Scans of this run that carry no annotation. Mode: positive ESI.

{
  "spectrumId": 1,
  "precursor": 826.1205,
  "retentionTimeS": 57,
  "x": [622.030, 188.072, 205.097, 623.032, 189.075],
  "int": [100, 26, 16, 13, 4]
}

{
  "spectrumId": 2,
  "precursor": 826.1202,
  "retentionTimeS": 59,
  "x": [622.029, 188.070, 623.034, 205.099, 189.077],
  "int": [100, 20, 13, 10, 4]
}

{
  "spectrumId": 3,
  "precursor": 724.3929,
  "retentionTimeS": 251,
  "x": [724.393, 120.082, 261.123, 389.182, 332.161, 248.160, 129.102, 147.114, 390.186, 276.136, 488.247, 600.300, 594.338, 333.164, 121.083, 558.817, 359.121, 604.332, 719.364, 667.872, 668.370, 219.113, 559.314, 262.128, 594.835, 130.088, 242.188, 86.098, 191.118, 720.365, 230.080, 361.246, 489.248, 230.150, 572.307, 84.083],
  "int": [100, 56, 48, 43, 31, 25, 17, 13, 12, 10, 9, 9, 8, 8, 7, 7, 6, 6, 6, 6, 5, 5, 5, 5, 5, 5, 5, 4, 4, 4, 4, 4, 4, 4, 4, 3]
}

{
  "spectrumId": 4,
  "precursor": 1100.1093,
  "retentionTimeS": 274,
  "x": [615.227, 369.179, 298.140, 443.141, 314.097, 332.110, 169.098, 704.272, 544.189, 562.197, 633.235, 461.150, 244.127, 141.101, 227.064, 616.227, 169.133, 775.307, 304.114, 705.272, 315.166, 245.078, 686.260, 440.219, 185.055, 197.129, 240.135, 299.145, 757.297, 545.193, 300.119, 462.152, 143.081, 173.092, 199.074, 444.141],
  "int": [100, 98, 79, 75, 73, 72, 66, 62, 60, 55, 50, 46, 40, 36, 36, 36, 33, 32, 31, 26, 25, 24, 22, 22, 21, 20, 19, 19, 19, 19, 18, 17, 16, 16, 16, 14]
}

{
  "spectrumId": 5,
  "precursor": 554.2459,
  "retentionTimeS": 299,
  "x": [554.246, 536.239, 502.258, 538.287, 148.005, 484.243, 520.273, 537.241, 413.268],
  "int": [100, 11, 5, 4, 4, 3, 3, 3, 3]
}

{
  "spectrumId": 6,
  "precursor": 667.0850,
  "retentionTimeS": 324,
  "x": [622.028, 623.035, 389.179, 624.029],
  "int": [100, 15, 3, 3]
}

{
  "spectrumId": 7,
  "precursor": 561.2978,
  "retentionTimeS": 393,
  "x": [505.232, 104.108, 506.235, 524.315, 146.982, 341.179, 184.073, 477.172, 561.299, 359.258, 86.098, 531.763, 381.240, 524.246, 525.316, 532.265, 240.099, 461.199, 495.184],
  "int": [100, 53, 19, 16, 16, 13, 13, 9, 7, 7, 6, 4, 4, 4, 4, 4, 4, 3, 3]
}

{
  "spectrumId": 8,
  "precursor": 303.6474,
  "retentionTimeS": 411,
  "x": [184.073, 104.108, 198.968, 216.979, 125.000, 180.958, 228.978, 172.953, 136.932, 149.012, 131.002, 154.943, 162.948, 112.991, 86.098, 190.963, 210.970, 91.056, 139.032, 264.059, 240.100, 258.041, 129.069, 166.063, 246.988, 131.088, 163.017, 98.985, 185.078, 71.076, 181.030, 192.957, 105.045, 143.087, 224.106, 226.017],
  "int": [100, 45, 32, 28, 27, 21, 19, 18, 17, 16, 16, 16, 16, 14, 13, 13, 12, 11, 9, 8, 8, 6, 6, 6, 6, 5, 5, 4, 4, 4, 4, 4, 3, 3, 3, 3]
}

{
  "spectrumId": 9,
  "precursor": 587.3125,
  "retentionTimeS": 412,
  "x": [531.248, 104.108, 184.074, 146.982, 532.251, 367.196, 550.335, 385.275, 503.190, 304.146, 551.325, 86.097, 105.109, 568.336, 587.311, 557.784, 505.210],
  "int": [100, 34, 20, 17, 16, 12, 7, 7, 7, 5, 4, 4, 4, 3, 3, 3, 3]
}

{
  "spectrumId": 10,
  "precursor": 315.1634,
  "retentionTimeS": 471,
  "x": [315.163, 185.046, 203.062, 159.035, 149.059, 173.052, 207.068, 243.088, 263.101, 197.049, 217.074, 237.077, 129.996, 216.064, 183.067, 209.076, 133.986],
  "int": [100, 7, 6, 5, 5, 4, 4, 4, 4, 3, 3, 3, 3, 3, 3, 3, 3]
}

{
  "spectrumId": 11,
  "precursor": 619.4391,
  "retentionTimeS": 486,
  "x": [619.440, 540.006, 477.989, 558.018, 393.970, 475.993, 455.988, 415.974, 413.979, 541.008, 331.953, 351.960, 457.982, 289.945, 478.982, 290.927, 291.939, 353.957, 373.965, 395.965, 391.977],
  "int": [100, 80, 34, 31, 15, 14, 13, 12, 9, 7, 6, 5, 4, 3, 3, 3, 3, 3, 3, 3, 3]
}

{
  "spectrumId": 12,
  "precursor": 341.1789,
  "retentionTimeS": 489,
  "x": [341.179, 223.066, 241.074, 211.065, 189.045, 201.048, 56.970, 141.024, 202.053, 251.097, 148.008, 163.043, 203.061, 229.074, 123.012, 171.033, 285.119, 155.035, 303.126, 281.107, 129.992, 179.073, 137.027, 169.056, 128.988, 252.091],
  "int": [100, 6, 6, 5, 5, 4, 3, 3, 3, 3, 3, 3, 3, 3, 3, 3, 2, 2, 2, 2, 2, 2, 2, 2, 2, 2]
}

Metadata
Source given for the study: food metagenome
Acquired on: maXis
Study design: Global FoodOmics survey of thousands of food and beverage samples, ethanol-extracted and profiled by untargeted LC-MS/MS. It includes a cider fermentation time series of apple juice and skin sampled over fermentation days across orchards and apple varieties.
Run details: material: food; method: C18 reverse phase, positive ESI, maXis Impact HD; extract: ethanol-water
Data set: GFOP - Food - Plate1-26;28
MassIVE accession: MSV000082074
